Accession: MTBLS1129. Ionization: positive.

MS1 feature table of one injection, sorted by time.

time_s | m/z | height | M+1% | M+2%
34 | 346.997 | 2.0e4 | 10 | -
34 | 226.961 | 1.6e4 | - | -
34 | 136.023 | 1.2e4 | - | -
34 | 297.014 | 8.0e3 | - | -
34 | 393.001 | 6.8e3 | - | -
34 | 158.505 | 6.7e3 | - | -
34 | 252.988 | 6.0e3 | - | -
34 | 191.980 | 5.0e3 | - | -
34 | 206.032 | 4.9e3 | - | -
34 | 173.011 | 4.7e3 | - | -
34 | 174.002 | 4.3e3 | - | -
34 | 377.025 | 4.1e3 | - | -
34 | 211.036 | 3.8e3 | - | -
34 | 290.136 | 3.8e3 | - | -
34 | 146.996 | 3.5e3 | - | -
34 | 265.023 | 1.7e4 | - | -
34 | 302.969 | 9.1e3 | - | -
34 | 139.018 | 5.6e3 | - | -
34 | 134.117 | 7.5e3 | - | -
34 | 320.981 | 3.4e3 | - | -
34 | 96.045 | 4.3e3 | - | -
35 | 258.946 | 6.9e3 | - | -
35 | 324.044 | 5.5e3 | - | -
36 | 205.021 | 1.5e4 | 21 | 15
36 | 193.002 | 1.5e4 | - | -
36 | 374.026 | 9.3e3 | - | -
36 | 311.031 | 5.3e3 | 15 | -
36 | 216.017 | 3.6e3 | - | -
36 | 237.989 | 1.7e4 | - | -
36 | 272.967 | 1.0e4 | - | -
36 | 295.064 | 1.0e4 | 13 | -
36 | 357.035 | 8.9e3 | 22 | -
36 | 117.520 | 7.7e3 | - | -
36 | 239.006 | 6.0e3 | - | -
36 | 108.513 | 5.8e3 | - | -
36 | 408.998 | 5.4e3 | 14 | -
36 | 120.019 | 4.2e3 | - | -
36 | 298.045 | 5.0e3 | 21 | -
36 | 235.134 | 3.7e3 | - | -
38 | 298.040 | 6.6e3 | - | -
38 | 229.152 | 5.8e3 | - | -
39 | 128.951 | 1.8e4 | - | -
39 | 229.155 | 5.7e3 | - | -
40 | 405.207 | 7.2e3 | 18 | -
40 | 282.119 | 5.8e3 | 14 | -
40 | 112.978 | 4.1e3 | - | -
40 | 278.024 | 4.2e3 | - | -
41 | 236.992 | 2.4e4 | 11 | -
41 | 136.014 | 1.3e4 | - | -
41 | 279.092 | 5.6e3 | - | -
41 | 250.025 | 4.0e3 | - | -
41 | 130.050 | 9.9e3 | - | -
41 | 255.006 | 5.6e3 | - | -
41 | 158.153 | 5.1e3 | 23 | -
41 | 203.050 | 4.1e3 | - | -
41 | 320.945 | 3.5e3 | - | -
41 | 290.135 | 1.0e4 | 13 | -
41 | 223.032 | 3.8e3 | - | -
43 | 218.977 | 4.3e3 | - | -
43 | 182.985 | 4.2e3 | - | -
44 | 248.149 | 3.9e3 | - | -
44 | 218.974 | 4.0e3 | - | -
45 | 139.987 | 4.9e3 | - | -
46 | 159.968 | 9.8e3 | - | -
47 | 112.006 | 3.9e3 | - | -
48 | 118.122 | 5.7e3 | - | -
48 | 257.979 | 4.1e3 | - | -
48 | 184.003 | 3.5e3 | - | -
49 | 218.977 | 4.3e3 | - | -
49 | 181.025 | 7.5e3 | - | -
49 | 364.066 | 4.9e3 | - | -
50 | 113.034 | 1.9e4 | - | -
50 | 203.007 | 1.4e4 | - | -
50 | 313.051 | 9.9e3 | 20 | 18
50 | 346.018 | 6.8e3 | - | -
50 | 192.007 | 5.7e3 | - | -
50 | 264.051 | 5.1e3 | 24 | -
50 | 196.986 | 4.8e3 | - | -
50 | 210.019 | 4.8e3 | - | -
50 | 380.995 | 4.2e3 | - | -
51 | 171.534 | 1.6e4 | 4 | -
51 | 162.530 | 1.1e4 | - | -
51 | 269.160 | 4.3e3 | 18 | -
51 | 412.980 | 3.8e3 | - | -
51 | 347.039 | 6.2e3 | - | -
51 | 268.060 | 7.8e3 | - | -
51 | 464.097 | 4.0e3 | - | -
52 | 91.054 | 1.6e4 | 7 | -
52 | 283.024 | 7.5e3 | - | -
52 | 204.062 | 5.8e3 | - | -
52 | 95.049 | 1.9e4 | 6 | -
52 | 121.064 | 4.8e3 | - | -
52 | 317.998 | 4.7e3 | 15 | -
52 | 349.986 | 3.5e3 | - | -
52 | 266.033 | 2.1e4 | - | -
55 | 322.076 | 6.4e3 | - | -
55 | 216.053 | 1.0e4 | 9 | -
55 | 344.057 | 6.6e3 | - | -
55 | 189.522 | 5.9e3 | - | -
55 | 180.516 | 4.5e3 | - | -
56 | 132.102 | 9.5e3 | - | -
56 | 86.096 | 8.2e3 | 8 | -
56 | 279.092 | 6.6e3 | - | -
56 | 205.063 | 4.5e3 | 12 | -
57 | 257.979 | 4.5e3 | - | -
58 | 236.070 | 2.1e4 | - | -
58 | 218.974 | 4.1e3 | - | -
58 | 130.967 | 1.4e4 | - | -
58 | 255.945 | 7.0e3 | - | -
58 | 176.038 | 6.6e3 | - | -
59 | 218.977 | 3.8e3 | - | -
60 | 234.065 | 6.0e3 | - | -
60 | 275.090 | 5.5e3 | - | -
60 | 300.005 | 5.4e3 | - | -
60 | 432.236 | 4.3e3 | - | -
60 | 200.077 | 4.2e3 | - | -
61 | 86.096 | 2.0e4 | 7 | -
61 | 347.149 | 6.6e3 | - | -
61 | 233.046 | 5.4e3 | - | -
61 | 319.153 | 5.0e3 | - | -
61 | 88.953 | 2.3e4 | - | -
61 | 141.000 | 1.9e4 | - | -
61 | 77.038 | 1.4e4 | - | -
61 | 198.940 | 1.3e4 | - | -
61 | 318.879 | 1.1e4 | - | -
61 | 88.023 | 1.1e4 | - | -
61 | 188.919 | 1.0e4 | - | -
61 | 350.834 | 9.1e3 | - | -
61 | 91.054 | 7.1e3 | - | -
61 | 231.907 | 6.8e3 | - | -
61 | 368.843 | 5.7e3 | - | -
62 | 327.055 | 5.5e3 | - | -
62 | 385.128 | 3.8e3 | - | -
62 | 651.105 | 3.8e3 | 29 | 17
63 | 613.158 | 1.3e4 | - | -
63 | 318.068 | 4.0e3 | 43 | -
63 | 345.029 | 1.2e4 | 25 | -
63 | 484.117 | 8.4e3 | 23 | 12
63 | 337.040 | 4.0e3 | 41 | -
66 | 126.989 | 3.6e3 | - | -
66 | 129.979 | 3.7e3 | - | -
67 | 236.070 | 2.4e4 | - | -
68 | 231.910 | 4.2e3 | - | -
68 | 165.047 | 6.9e3 | - | -
69 | 154.990 | 6.0e3 | - | -
69 | 257.975 | 5.6e3 | - | -
69 | 195.963 | 4.4e3 | - | -
70 | 158.961 | 7.2e3 | - | -
70 | 232.927 | 5.4e3 | - | -
70 | 276.143 | 8.7e3 | 13 | -
70 | 272.933 | 4.9e3 | - | -
70 | 231.907 | 4.4e3 | - | -
71 | 289.927 | 3.8e3 | - | -
71 | 236.070 | 2.6e4 | - | -
71 | 257.979 | 5.9e3 | - | -
72 | 208.943 | 3.7e3 | - | -
73 | 218.977 | 3.9e3 | - | -
73 | 236.073 | 2.5e4 | - | -
73 | 231.910 | 4.2e3 | - | -
74 | 272.936 | 4.7e3 | - | -
75 | 290.086 | 1.7e4 | 12 | -
75 | 136.062 | 2.7e4 | 6 | -
75 | 185.022 | 6.1e3 | - | -
75 | 231.907 | 4.4e3 | - | -
76 | 239.969 | 3.5e3 | - | -
77 | 110.008 | 2.6e4 | - | -
77 | 255.945 | 8.3e3 | - | -
78 | 220.023 | 5.3e3 | - | -
78 | 272.933 | 4.6e3 | - | -
79 | 218.151 | 1.2e4 | - | -
80 | 257.975 | 5.8e3 | - | -
80 | 139.987 | 5.1e3 | - | -
80 | 239.969 | 3.7e3 | - | -
81 | 239.962 | 3.6e3 | - | -
82 | 236.999 | 3.4e3 | - | -
83 | 165.044 | 5.7e3 | - | -
83 | 218.974 | 4.6e3 | - | -
83 | 111.010 | 3.8e3 | - | -
84 | 195.962 | 4.1e3 | - | -
85 | 186.050 | 3.8e3 | - | -
88 | 309.042 | 5.7e3 | - | -
88 | 306.081 | 2.0e4 | - | -
88 | 284.099 | 1.2e4 | - | -
88 | 322.054 | 6.2e3 | - | -
89 | 159.027 | 1.1e4 | - | -
89 | 371.051 | 6.7e3 | 19 | -
89 | 229.152 | 4.4e3 | - | -
89 | 412.074 | 3.5e3 | - | -
89 | 353.041 | 1.9e4 | 15 | -
89 | 220.999 | 1.4e4 | 9 | -
89 | 574.160 | 5.0e3 | - | -
89 | 269.086 | 3.9e3 | - | -
89 | 119.035 | 5.2e3 | - | -
90 | 257.975 | 5.9e3 | - | -
91 | 88.953 | 2.1e4 | - | -
91 | 141.000 | 1.8e4 | - | -
91 | 198.941 | 1.3e4 | - | -
91 | 77.038 | 1.2e4 | - | -
91 | 163.028 | 1.1e4 | - | -
91 | 318.879 | 1.1e4 | - | -
